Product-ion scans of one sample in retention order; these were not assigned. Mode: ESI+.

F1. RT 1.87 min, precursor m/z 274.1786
#Peak m/z;Relative
234.954;1.00
129.106;0.39
252.965;0.37
216.942;0.16
198.932;0.15
72.085;0.13
235.955;0.06
70.070;0.06
84.084;0.06
118.088;0.05
153.070;0.05
248.945;0.04
107.053;0.04
116.076;0.04
86.099;0.04
130.092;0.04
100.081;0.03
158.931;0.03
120.084;0.03
142.019;0.03
136.081;0.03
260.922;0.03

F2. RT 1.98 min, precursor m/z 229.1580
#Peak m/z;Relative
116.075;1.00
86.102;0.85
70.070;0.31
72.085;0.23
200.951;0.13
69.075;0.11
84.083;0.10
136.956;0.08
175.121;0.08
110.077;0.07
174.990;0.07
194.913;0.06
159.032;0.05
210.985;0.05
130.096;0.05

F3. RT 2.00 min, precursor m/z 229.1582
#Peak m/z;Relative
116.074;1.00
86.101;0.93
70.070;0.31
72.085;0.27
174.989;0.13
84.965;0.12
110.078;0.12
200.951;0.12
84.085;0.11
117.078;0.08
87.104;0.07
120.082;0.07
129.106;0.06
131.980;0.06
173.022;0.06
191.941;0.05

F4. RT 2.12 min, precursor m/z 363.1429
#Peak m/z;Relative
304.096;1.00
278.116;0.39
260.106;0.20
86.039;0.11
305.099;0.09
279.120;0.08
86.101;0.06
261.104;0.06
176.077;0.06
110.077;0.05
276.098;0.05
232.109;0.05
132.084;0.05
150.058;0.04
130.089;0.04
187.147;0.04
337.208;0.04
219.082;0.04
140.075;0.04
111.060;0.03
84.086;0.03
144.084;0.03

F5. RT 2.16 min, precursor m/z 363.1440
#Peak m/z;Relative
304.096;1.00
278.117;0.41
260.106;0.29
305.098;0.13
86.041;0.12
232.114;0.06
86.100;0.06
233.095;0.06
279.120;0.05
337.202;0.05
205.099;0.05
140.074;0.05
84.048;0.04
156.084;0.04
141.069;0.04
111.059;0.04
120.085;0.04
188.074;0.04
150.061;0.04
129.105;0.04
144.085;0.03
110.077;0.03

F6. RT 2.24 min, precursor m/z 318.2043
#Peak m/z;Relative
173.133;1.00
211.089;0.29
128.109;0.19
132.104;0.17
86.100;0.15
72.085;0.14
141.069;0.14
84.084;0.14
74.064;0.13
301.118;0.13
146.062;0.13
155.122;0.13
174.134;0.12
143.122;0.12
84.051;0.11
110.074;0.11
212.094;0.10
129.105;0.10
136.074;0.09
159.094;0.08
130.089;0.08
120.085;0.08

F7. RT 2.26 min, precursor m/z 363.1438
#Peak m/z;Relative
304.095;1.00
278.117;0.49
260.107;0.27
130.090;0.15
86.039;0.14
84.051;0.14
140.073;0.14
86.100;0.14
132.105;0.13
74.066;0.13
101.075;0.12
144.084;0.12
159.079;0.11
283.134;0.11
305.103;0.10
150.062;0.10
84.084;0.09
197.131;0.09
223.157;0.09
120.086;0.08
129.107;0.08
205.100;0.08

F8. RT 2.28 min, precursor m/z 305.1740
#Peak m/z;Relative
100.080;1.00
263.908;0.32
146.084;0.28
145.100;0.26
86.101;0.21
132.105;0.21
74.064;0.17
84.085;0.15
120.084;0.10
130.091;0.10
281.917;0.09
259.167;0.09
110.064;0.09
129.105;0.08
187.148;0.08
72.085;0.06
82.071;0.06
264.907;0.06
136.080;0.06
128.074;0.06
84.048;0.06
241.154;0.06

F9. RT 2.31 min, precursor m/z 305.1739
#Peak m/z;Relative
100.080;1.00
146.085;0.40
145.101;0.27
263.907;0.21
132.106;0.21
86.101;0.20
259.170;0.12
84.084;0.10
129.107;0.10
137.111;0.09
74.065;0.08
101.082;0.07
127.091;0.06
70.070;0.06
110.073;0.06
264.210;0.06
169.139;0.06
158.122;0.06
233.152;0.06
197.134;0.05
120.085;0.05
130.091;0.05

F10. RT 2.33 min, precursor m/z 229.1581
#Peak m/z;Relative
116.074;1.00
86.101;0.63
70.070;0.34
72.086;0.16
69.076;0.05
87.104;0.04
117.078;0.04
84.086;0.03
71.073;0.03
110.076;0.02
130.090;0.02
149.064;0.01
120.083;0.01
118.079;0.01
174.992;0.01
175.122;0.01
84.965;0.01
175.987;0.01

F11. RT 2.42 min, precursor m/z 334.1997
#Peak m/z;Relative
130.090;1.00
102.059;0.35
132.106;0.31
173.095;0.28
86.101;0.27
175.111;0.23
84.049;0.16
233.152;0.16
157.100;0.13
112.081;0.13
197.132;0.13
155.085;0.12
74.065;0.11
232.108;0.11
110.074;0.10
243.136;0.10
136.080;0.10
129.106;0.08
187.148;0.08
131.094;0.07
272.165;0.07
203.108;0.07

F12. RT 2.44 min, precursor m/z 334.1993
#Peak m/z;Relative
130.090;1.00
175.112;0.26
132.106;0.25
86.101;0.20
102.059;0.20
136.080;0.18
233.153;0.17
173.095;0.17
112.081;0.15
157.102;0.15
84.049;0.13
197.131;0.12
74.065;0.11
232.113;0.10
110.075;0.10
243.136;0.09
187.149;0.07
140.074;0.07
84.086;0.07
107.052;0.07
203.105;0.07
131.094;0.06

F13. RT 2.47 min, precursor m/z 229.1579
#Peak m/z;Relative
116.075;1.00
86.101;0.43
70.070;0.31
72.086;0.11
117.077;0.04
84.085;0.03
149.063;0.03
129.107;0.02
71.073;0.02
120.084;0.02
130.089;0.02
87.103;0.01
141.107;0.01
123.048;0.01
113.110;0.01
98.063;0.01

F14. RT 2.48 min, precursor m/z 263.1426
#Peak m/z;Relative
170.063;1.00
197.042;0.34
188.074;0.32
107.053;0.25
70.070;0.24
120.084;0.24
142.068;0.21
110.076;0.18
159.094;0.17
84.085;0.17
234.957;0.14
144.084;0.14
259.042;0.13
86.100;0.12
215.052;0.12
171.063;0.11
241.036;0.10
175.124;0.09
160.076;0.09
129.107;0.09
118.071;0.08
145.084;0.08

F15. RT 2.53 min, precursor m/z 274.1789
#Peak m/z;Relative
234.954;1.00
252.965;0.28
84.085;0.27
129.105;0.26
170.065;0.22
159.095;0.20
72.085;0.18
86.101;0.17
107.052;0.17
136.079;0.14
120.084;0.12
216.943;0.11
130.068;0.11
110.076;0.11
142.067;0.10
130.091;0.10
147.116;0.09
175.117;0.09
118.088;0.09
70.070;0.08
245.037;0.08
156.084;0.08

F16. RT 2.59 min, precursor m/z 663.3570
#Peak m/z;Relative
663.358;1.00
289.143;0.84
374.195;0.67
342.170;0.60
221.095;0.26
267.101;0.25
195.081;0.23
317.138;0.20
257.117;0.19
177.106;0.18
299.126;0.17
343.172;0.15
375.198;0.13
290.145;0.12
578.306;0.12
239.105;0.10
151.090;0.10
245.152;0.09
631.329;0.09
180.069;0.08
285.111;0.07
128.075;0.07

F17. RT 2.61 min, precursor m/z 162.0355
#Peak m/z;Relative
116.054;1.00
144.049;0.69
89.043;0.39
134.064;0.38
117.059;0.14
107.053;0.10
145.052;0.09
133.056;0.09
128.028;0.05
146.063;0.05
148.043;0.05
105.047;0.04
79.058;0.04
106.069;0.04
91.059;0.03
115.046;0.03
143.039;0.03
95.054;0.02
142.023;0.02
129.049;0.02
135.067;0.02
127.021;0.02

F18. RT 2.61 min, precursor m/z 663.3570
#Peak m/z;Relative
663.357;1.00
453.062;0.85
289.142;0.71
374.195;0.68
282.032;0.62
342.169;0.60
454.065;0.31
471.072;0.29
221.095;0.26
267.101;0.24
162.059;0.24
317.137;0.23
208.064;0.23
257.116;0.22
264.021;0.21
177.106;0.19
299.125;0.17
195.081;0.16
472.077;0.16
290.147;0.14
375.199;0.13
631.330;0.13

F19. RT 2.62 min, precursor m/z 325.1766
#Peak m/z;Relative
162.059;1.00
120.084;0.53
123.096;0.39
166.090;0.25
84.086;0.22
110.075;0.21
208.063;0.20
155.122;0.19
86.100;0.17
213.127;0.17
282.032;0.17
201.126;0.16
136.080;0.15
144.084;0.12
282.007;0.11
240.076;0.11
223.111;0.11
282.187;0.11
134.064;0.10
252.047;0.10
130.088;0.10
132.106;0.10

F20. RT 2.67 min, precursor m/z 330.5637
#Peak m/z;Relative
162.059;1.00
282.032;0.38
264.021;0.14
256.052;0.14
238.042;0.14
163.062;0.09
220.032;0.09
210.047;0.07
254.036;0.07
228.057;0.07
300.041;0.07
202.021;0.06
246.010;0.05
190.053;0.05
208.064;0.05
144.048;0.04
134.064;0.04
283.035;0.04
192.037;0.04
236.028;0.03
148.043;0.02
218.016;0.02

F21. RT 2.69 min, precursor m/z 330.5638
#Peak m/z;Relative
162.059;1.00
282.032;0.39
256.053;0.14
264.022;0.14
238.042;0.14
163.062;0.10
220.032;0.09
210.047;0.08
228.057;0.07
254.037;0.07
300.042;0.06
202.021;0.06
190.053;0.05
246.011;0.05
208.064;0.04
144.048;0.04
283.034;0.04
192.037;0.04
134.064;0.04
236.029;0.03
174.027;0.02
148.043;0.02

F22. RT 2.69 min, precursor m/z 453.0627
#Peak m/z;Relative
282.032;1.00
264.021;0.34
162.058;0.22
300.041;0.18
256.052;0.18
246.013;0.15
283.035;0.13
453.063;0.12
238.042;0.10
209.143;0.09
120.084;0.06
220.030;0.06
110.075;0.06
230.047;0.06
208.064;0.05
129.105;0.05
190.055;0.05
202.020;0.04
210.046;0.04
229.157;0.04
147.116;0.04
254.039;0.04

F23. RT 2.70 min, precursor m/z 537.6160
#Peak m/z;Relative
162.059;1.00
453.063;0.66
282.032;0.54
208.064;0.52
190.053;0.31
471.073;0.25
264.021;0.19
454.067;0.16
163.062;0.10
300.042;0.08
209.067;0.07
472.075;0.06
283.035;0.06
246.011;0.05
236.043;0.05
191.057;0.04
455.067;0.03
256.053;0.02
265.024;0.02
328.037;0.02
457.057;0.01
238.041;0.01

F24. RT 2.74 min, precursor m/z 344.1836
#Peak m/z;Relative
328.010;1.00
70.070;0.85
300.013;0.78
162.059;0.72
86.100;0.64
229.158;0.54
185.096;0.52
110.075;0.32
282.003;0.30
84.085;0.29
116.075;0.29
155.085;0.27
178.076;0.26
282.033;0.26
141.106;0.25
155.120;0.25
187.044;0.23
201.128;0.21
125.073;0.20
129.108;0.20
130.091;0.19
200.141;0.19

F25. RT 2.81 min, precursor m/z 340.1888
#Peak m/z;Relative
147.058;1.00
136.080;0.43
110.075;0.40
129.105;0.30
121.080;0.30
162.058;0.29
86.101;0.26
282.032;0.25
120.085;0.18
130.089;0.17
322.181;0.15
70.071;0.15
156.080;0.15
84.085;0.12
147.116;0.11
338.208;0.11
155.122;0.11
340.190;0.11
163.091;0.10
256.049;0.10
201.124;0.10
209.129;0.09

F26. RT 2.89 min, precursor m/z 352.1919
#Peak m/z;Relative
86.101;1.00
136.079;0.87
143.122;0.58
182.085;0.52
165.059;0.39
110.075;0.35
84.085;0.35
120.085;0.28
129.106;0.28
147.116;0.22
201.127;0.21
130.090;0.18
173.132;0.17
155.086;0.15
239.108;0.15
193.098;0.15
350.211;0.14
123.048;0.13
157.100;0.12
156.106;0.12
156.080;0.12
171.119;0.11

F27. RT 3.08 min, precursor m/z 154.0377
#Peak m/z;Relative
129.061;1.00
128.053;0.69
146.063;0.61
132.048;0.40
130.068;0.20
102.050;0.12
144.049;0.12
133.055;0.11
104.054;0.08
117.062;0.06
147.067;0.05
105.048;0.04
145.053;0.04
131.069;0.04
118.068;0.04
119.053;0.03
95.054;0.03

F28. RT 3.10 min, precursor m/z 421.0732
#Peak m/z;Relative
266.037;1.00
248.026;0.42
339.230;0.29
136.080;0.25
276.198;0.20
230.044;0.19
240.060;0.18
86.101;0.16
214.051;0.16
120.084;0.16
222.049;0.15
284.046;0.15
321.221;0.14
146.064;0.14
129.107;0.13
84.086;0.12
238.043;0.12
110.076;0.11
130.089;0.11
230.019;0.10
267.043;0.09
147.118;0.09

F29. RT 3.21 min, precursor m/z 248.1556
#Peak m/z;Relative
225.095;1.00
155.122;0.69
112.116;0.28
131.054;0.16
210.069;0.14
113.076;0.14
226.098;0.14
107.053;0.14
84.084;0.14
91.059;0.12
182.076;0.10
120.061;0.10
103.058;0.09
119.053;0.08
207.083;0.07
179.088;0.07
104.066;0.06
211.078;0.06
229.206;0.06
156.123;0.06
197.099;0.05
163.043;0.05

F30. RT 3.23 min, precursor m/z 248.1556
#Peak m/z;Relative
225.094;1.00
155.122;0.64
112.116;0.25
210.071;0.16
84.085;0.14
107.054;0.14
113.075;0.11
226.097;0.11
91.059;0.10
131.053;0.10
120.062;0.10
182.076;0.08
103.058;0.08
223.031;0.07
179.089;0.07
207.084;0.07
119.053;0.06
156.125;0.06
211.077;0.05
129.142;0.05
104.066;0.04
197.100;0.04

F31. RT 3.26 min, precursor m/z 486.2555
#Peak m/z;Relative
136.080;1.00
289.141;0.87
86.101;0.83
342.169;0.69
120.084;0.55
221.096;0.54
195.081;0.45
165.059;0.43
177.104;0.41
317.137;0.38
201.127;0.36
374.194;0.35
155.086;0.33
346.131;0.33
130.090;0.32
215.142;0.32
110.074;0.32
134.063;0.30
215.086;0.30
159.091;0.29
124.043;0.28
257.118;0.28

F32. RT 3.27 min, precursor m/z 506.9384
#Peak m/z;Relative
136.080;1.00
289.142;0.85
279.138;0.81
120.085;0.72
86.100;0.66
110.075;0.55
221.097;0.53
201.127;0.53
374.193;0.48
260.111;0.40
195.081;0.40
342.170;0.38
177.106;0.37
130.090;0.34
267.101;0.33
187.112;0.32
134.062;0.31
167.086;0.31
116.073;0.30
317.137;0.30
223.158;0.29
180.070;0.29

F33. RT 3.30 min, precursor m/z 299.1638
#Peak m/z;Relative
143.122;1.00
86.101;0.97
120.085;0.95
132.106;0.19
110.076;0.15
175.124;0.13
103.059;0.11
159.096;0.10
84.085;0.08
121.088;0.08
231.116;0.07
70.071;0.07
130.070;0.07
158.096;0.06
128.113;0.05
142.127;0.05
116.073;0.05
136.077;0.05
241.042;0.05
147.115;0.04
130.089;0.04
171.115;0.04

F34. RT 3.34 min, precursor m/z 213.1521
#Peak m/z;Relative
135.121;1.00
93.074;0.28
107.090;0.20
79.059;0.17
133.105;0.13
91.058;0.10
136.124;0.08
105.075;0.08
97.069;0.06
81.075;0.05
83.053;0.04
149.133;0.04
105.049;0.04
109.069;0.04
131.088;0.03
151.117;0.03
153.130;0.03
121.070;0.02
108.091;0.02
134.107;0.02
125.062;0.02
117.073;0.02

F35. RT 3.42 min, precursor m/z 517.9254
#Peak m/z;Relative
159.096;1.00
289.142;0.93
374.196;0.53
342.169;0.49
221.096;0.46
195.080;0.45
257.116;0.35
130.069;0.31
392.206;0.31
136.079;0.29
86.101;0.29
267.101;0.27
177.106;0.25
180.069;0.23
317.136;0.23
132.106;0.20
134.064;0.19
160.100;0.18
239.106;0.17
143.121;0.16
290.145;0.15
132.083;0.15

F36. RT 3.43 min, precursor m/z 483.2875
#Peak m/z;Relative
481.265;1.00
136.079;0.64
185.096;0.37
442.305;0.35
86.101;0.33
187.148;0.32
120.085;0.32
213.091;0.31
294.184;0.30
169.138;0.28
110.076;0.28
147.117;0.28
296.126;0.28
197.132;0.27
246.185;0.26
130.091;0.23
159.094;0.22
314.137;0.22
156.080;0.20
70.069;0.19
129.107;0.17
143.122;0.14

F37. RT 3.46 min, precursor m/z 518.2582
#Peak m/z;Relative
159.095;1.00
289.142;0.63
195.080;0.39
130.069;0.38
221.096;0.38
374.194;0.34
342.169;0.32
136.080;0.26
86.101;0.26
120.084;0.26
392.205;0.25
257.117;0.25
267.102;0.21
177.106;0.21
317.138;0.20
132.085;0.17
239.105;0.16
180.069;0.16
134.065;0.15
132.106;0.15
229.157;0.15
129.107;0.14

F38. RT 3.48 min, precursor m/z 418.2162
#Peak m/z;Relative
159.095;1.00
170.064;0.48
132.084;0.38
130.069;0.35
221.096;0.18
289.143;0.15
160.098;0.14
86.101;0.13
195.080;0.12
177.105;0.11
132.104;0.11
142.069;0.10
134.063;0.10
151.090;0.09
180.069;0.08
143.123;0.08
136.079;0.08
171.067;0.08
120.085;0.08
124.043;0.07
257.112;0.07
179.085;0.07

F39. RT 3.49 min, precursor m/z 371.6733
#Peak m/z;Relative
110.075;1.00
217.137;0.84
153.069;0.48
120.085;0.46
86.101;0.41
245.131;0.30
70.070;0.18
181.064;0.15
139.053;0.13
215.142;0.13
142.037;0.12
197.132;0.12
218.142;0.12
121.046;0.11
170.098;0.11
84.048;0.11
157.138;0.10
171.027;0.10
111.059;0.10
84.085;0.09
181.102;0.08
243.137;0.08

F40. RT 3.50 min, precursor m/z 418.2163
#Peak m/z;Relative
159.095;1.00
170.064;0.48
132.085;0.44
130.069;0.41
86.101;0.24
221.095;0.19
289.142;0.16
177.106;0.16
120.085;0.15
160.098;0.14
136.079;0.12
195.080;0.12
132.106;0.11
110.075;0.10
134.064;0.10
142.069;0.09
151.090;0.09
342.169;0.08
257.116;0.08
143.121;0.08
171.069;0.08
129.106;0.08

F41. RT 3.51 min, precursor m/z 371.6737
#Peak m/z;Relative
110.075;1.00
217.136;0.82
120.085;0.51
153.070;0.45
86.101;0.40
245.131;0.29
70.070;0.24
84.049;0.19
136.079;0.16
181.063;0.15
121.047;0.14
84.085;0.14
132.106;0.14
197.131;0.13
111.059;0.13
116.075;0.13
170.095;0.12
181.102;0.12
111.078;0.12
130.090;0.12
215.143;0.12
139.053;0.11

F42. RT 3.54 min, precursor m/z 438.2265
#Peak m/z;Relative
147.048;1.00
206.121;0.95
204.105;0.53
132.070;0.46
294.221;0.44
277.194;0.35
86.101;0.23
120.084;0.17
245.153;0.17
119.054;0.15
187.148;0.13
207.123;0.12
107.053;0.12
183.153;0.11
274.193;0.11
130.090;0.11
72.086;0.10
203.121;0.10
292.204;0.10
215.142;0.10
86.063;0.10
112.079;0.10

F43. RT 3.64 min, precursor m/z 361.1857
#Peak m/z;Relative
289.166;1.00
361.186;0.74
290.169;0.13
120.085;0.08
86.100;0.07
110.075;0.07
136.079;0.03
231.122;0.03
84.084;0.02
291.171;0.02
199.184;0.02
129.107;0.02
303.182;0.02
159.095;0.02
200.144;0.02
201.127;0.02
87.105;0.02
119.090;0.02
175.121;0.01
130.069;0.01
70.072;0.01
170.062;0.01

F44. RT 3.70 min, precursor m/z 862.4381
#Peak m/z;Relative
374.195;1.00
289.143;0.85
862.438;0.66
342.168;0.63
245.153;0.24
195.079;0.24
317.137;0.21
221.095;0.20
257.116;0.18
375.198;0.18
267.101;0.17
408.190;0.16
177.107;0.16
299.127;0.15
539.284;0.13
330.204;0.13
343.171;0.13
290.145;0.13
426.202;0.12
298.180;0.10
180.069;0.08
312.196;0.08

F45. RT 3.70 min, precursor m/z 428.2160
#Peak m/z;Relative
120.084;1.00
273.128;0.88
110.075;0.57
86.100;0.54
216.126;0.42
217.139;0.40
173.131;0.32
136.080;0.28
159.097;0.27
72.085;0.25
255.113;0.23
84.085;0.22
70.070;0.19
245.132;0.18
426.156;0.18
425.216;0.17
169.081;0.16
130.071;0.15
130.088;0.15
129.106;0.15
298.221;0.15
159.068;0.15

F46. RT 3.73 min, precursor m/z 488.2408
#Peak m/z;Relative
166.053;1.00
488.241;0.28
138.059;0.16
295.167;0.13
126.059;0.11
167.057;0.11
122.064;0.11
120.085;0.10
108.048;0.08
170.121;0.07
86.100;0.06
148.042;0.05
341.174;0.03
166.090;0.03
200.144;0.03
136.080;0.02
296.172;0.02
159.095;0.02
110.074;0.02
444.216;0.02
102.059;0.02
251.142;0.02

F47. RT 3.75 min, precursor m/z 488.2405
#Peak m/z;Relative
166.053;1.00
488.241;0.21
138.059;0.19
295.168;0.13
167.056;0.11
122.064;0.10
126.059;0.10
120.084;0.09
108.048;0.09
170.121;0.08
86.101;0.05
159.096;0.04
341.173;0.04
148.042;0.03
166.090;0.03
229.158;0.03
200.144;0.03
296.170;0.02
251.141;0.02
263.140;0.02
243.089;0.02
110.075;0.02

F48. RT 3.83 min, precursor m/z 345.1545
#Peak m/z;Relative
345.155;1.00
273.134;0.93
86.101;0.21
120.084;0.13
110.075;0.13
274.137;0.11
287.147;0.11
327.101;0.10
299.104;0.09
173.131;0.08
147.121;0.08
130.068;0.08
146.121;0.08
215.129;0.07
309.087;0.06
159.099;0.06
107.090;0.05
235.091;0.05
230.044;0.05
223.159;0.05
136.077;0.05
84.086;0.04

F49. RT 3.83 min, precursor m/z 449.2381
#Peak m/z;Relative
377.216;1.00
449.238;0.95
378.221;0.19
159.096;0.18
120.084;0.13
86.101;0.12
180.106;0.07
170.064;0.06
110.075;0.06
130.069;0.05
216.105;0.04
146.084;0.04
132.085;0.04
243.134;0.04
229.160;0.04
156.084;0.03
121.088;0.03
263.144;0.03
379.219;0.03
129.107;0.03
116.076;0.03
132.107;0.03

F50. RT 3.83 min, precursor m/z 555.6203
#Peak m/z;Relative
159.095;1.00
289.142;0.91
553.318;0.85
86.101;0.81
374.194;0.63
342.168;0.46
221.096;0.44
215.142;0.40
195.080;0.38
221.133;0.35
136.078;0.33
229.157;0.33
392.206;0.32
132.106;0.31
267.102;0.30
257.117;0.29
120.085;0.29
180.070;0.28
317.136;0.28
130.070;0.26
180.105;0.26
143.121;0.25

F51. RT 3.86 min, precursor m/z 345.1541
#Peak m/z;Relative
273.134;1.00
345.154;0.80
86.100;0.14
287.148;0.09
110.076;0.08
281.097;0.08
299.103;0.07
327.105;0.07
309.086;0.07
173.133;0.07
274.138;0.06
215.125;0.06
109.106;0.06
166.092;0.06
120.084;0.06
159.095;0.06
157.100;0.06
184.102;0.05
230.045;0.05
291.079;0.05
119.089;0.05
255.067;0.04

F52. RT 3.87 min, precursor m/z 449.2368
#Peak m/z;Relative
377.217;1.00
449.236;0.85
159.095;0.25
378.221;0.21
120.084;0.20
86.101;0.16
130.070;0.09
180.105;0.09
143.121;0.08
272.176;0.06
170.064;0.06
187.089;0.06
72.086;0.05
110.076;0.05
136.078;0.05
379.221;0.05
132.086;0.05
201.126;0.05
70.070;0.04
146.086;0.04
144.107;0.04
166.090;0.04

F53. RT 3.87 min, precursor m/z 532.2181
#Peak m/z;Relative
532.217;1.00
199.184;0.12
86.101;0.11
227.179;0.08
159.094;0.08
110.075;0.06
155.085;0.06
120.085;0.06
263.141;0.06
245.151;0.05
130.090;0.05
450.297;0.05
302.152;0.05
132.069;0.04
201.127;0.04
116.075;0.04
502.230;0.04
229.157;0.04
177.106;0.04
156.081;0.03
381.218;0.03
129.107;0.03

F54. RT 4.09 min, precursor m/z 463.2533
#Peak m/z;Relative
463.254;1.00
391.233;0.91
392.238;0.18
156.080;0.14
344.175;0.12
110.075;0.12
461.304;0.07
150.062;0.07
120.085;0.07
192.105;0.06
133.035;0.04
86.101;0.04
146.086;0.04
420.288;0.03
104.056;0.03
147.118;0.02
333.193;0.02
180.104;0.02
393.238;0.02
188.074;0.02
343.168;0.02
84.086;0.02

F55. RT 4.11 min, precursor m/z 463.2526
#Peak m/z;Relative
463.253;1.00
391.233;0.91
156.080;0.19
344.175;0.19
392.235;0.18
110.075;0.17
192.106;0.13
150.061;0.12
120.085;0.09
285.161;0.08
343.168;0.05
133.035;0.05
461.304;0.05
104.057;0.05
86.100;0.04
393.237;0.04
333.190;0.03
193.103;0.03
461.259;0.03
180.104;0.02
205.101;0.02
342.159;0.02

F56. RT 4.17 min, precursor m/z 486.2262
#Peak m/z;Relative
484.304;1.00
233.169;0.53
120.085;0.34
156.081;0.34
345.147;0.27
86.101;0.24
110.076;0.23
349.143;0.20
261.162;0.17
438.298;0.17
168.069;0.16
263.144;0.14
138.096;0.13
229.158;0.11
116.074;0.11
466.293;0.09
159.095;0.08
182.084;0.07
255.114;0.07
346.155;0.07
289.121;0.05
199.186;0.05

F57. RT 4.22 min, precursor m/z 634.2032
#Peak m/z;Relative
536.237;1.00
537.240;0.35
534.221;0.11
554.246;0.09
538.235;0.08
535.223;0.04
345.145;0.04
555.251;0.03
518.225;0.03
552.230;0.03
522.247;0.03
539.237;0.02
500.215;0.02
540.232;0.02
520.268;0.01
520.230;0.01
556.245;0.01

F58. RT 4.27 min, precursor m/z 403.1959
#Peak m/z;Relative
331.175;1.00
403.196;0.94
332.178;0.15
345.190;0.10
273.169;0.08
273.136;0.04
333.179;0.04
357.163;0.03
346.189;0.02
226.089;0.02
120.085;0.02
136.082;0.02
348.291;0.01
133.103;0.01
149.100;0.01
255.157;0.01
331.105;0.01
121.104;0.01
121.071;0.01
387.237;0.01
274.176;0.01
145.103;0.01

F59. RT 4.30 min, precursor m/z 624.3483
#Peak m/z;Relative
466.236;1.00
467.242;0.67
468.249;0.37
591.319;0.33
592.323;0.12
343.169;0.11
373.178;0.11
344.175;0.10
469.253;0.07
622.033;0.07
464.219;0.06
394.215;0.05
465.229;0.05
438.204;0.04
301.158;0.04
523.254;0.03
593.323;0.03
374.183;0.03
589.304;0.02
536.237;0.02
299.144;0.02
470.257;0.02

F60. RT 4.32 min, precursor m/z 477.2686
#Peak m/z;Relative
477.269;1.00
405.247;0.74
406.251;0.18
351.187;0.14
247.089;0.10
369.197;0.09
229.078;0.08
451.171;0.06
352.190;0.06
387.209;0.05
154.053;0.03
452.171;0.03
333.176;0.03
225.166;0.03
453.181;0.02
433.161;0.02
370.197;0.02
269.110;0.02
347.203;0.02
130.054;0.02
462.272;0.02
271.125;0.02

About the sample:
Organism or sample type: Mus musculus
MS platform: impact
Sample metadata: health: Chagas disease (infected); latitude and longitude as deposited: 32.84 N, 117.26 W; treatment: Trypanosoma cruzi infection (CL+Luc); material: feces; time: day 17 post-infection; method: LC-MS C18 positive ESI, maXis Impact; infection phase: post; extract: 50% methanol
